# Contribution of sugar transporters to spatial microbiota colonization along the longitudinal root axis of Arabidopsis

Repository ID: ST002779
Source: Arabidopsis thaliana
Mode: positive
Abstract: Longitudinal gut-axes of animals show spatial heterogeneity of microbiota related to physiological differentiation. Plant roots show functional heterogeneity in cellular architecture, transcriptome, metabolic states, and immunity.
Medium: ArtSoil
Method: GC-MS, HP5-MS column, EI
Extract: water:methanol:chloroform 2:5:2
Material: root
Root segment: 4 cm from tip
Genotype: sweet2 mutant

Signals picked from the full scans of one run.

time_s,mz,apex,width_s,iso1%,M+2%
885,170.0,4.3e3,2,-,-
885,346.1,4.0e3,2,-,-
885,342.1,3.8e3,2,-,-
885,70.0,3.7e3,2,-,-
885,316.1,3.7e3,2,-,-
885,198.1,3.7e3,2,-,-
885,257.1,3.6e3,2,-,-
885,433.2,3.5e3,2,-,-
885,432.2,3.4e3,2,-,-
885,286.1,3.2e3,2,32,-
885,196.0,3.1e3,2,-,-
885,241.0,3.0e3,2,-,-
885,350.1,2.9e3,2,-,-
885,154.0,2.9e3,2,-,-
885,140.0,2.9e3,2,-,-
885,171.0,2.8e3,2,-,-
885,360.1,2.7e3,2,33,30
885,480.2,2.7e3,2,51,27
885,185.0,2.6e3,2,-,-
885,328.1,2.6e3,2,-,-
885,111.0,2.5e3,2,-,-
885,315.1,2.2e3,2,-,-
885,523.3,2.2e3,2,-,-
885,81.0,2.1e3,2,-,-
885,450.2,2.0e3,2,-,-
885,379.1,2.0e3,2,-,-
885,408.1,1.8e3,2,-,-
885,347.1,1.8e3,2,-,-
885,139.0,1.7e3,2,-,-
885,289.1,1.5e3,2,-,-
885,348.1,1.5e3,2,-,-
885,138.0,1.4e3,2,-,-
885,394.1,1.4e3,2,-,-
885,153.0,1.3e3,2,-,-
885,181.0,1.3e3,2,-,-
885,267.0,1.3e3,3,-,-
885,253.0,1.3e3,3,-,-
885,120.9,1.1e3,3,-,-
885,213.0,1.1e3,2,-,-
885,182.9,1.0e3,2,-,-
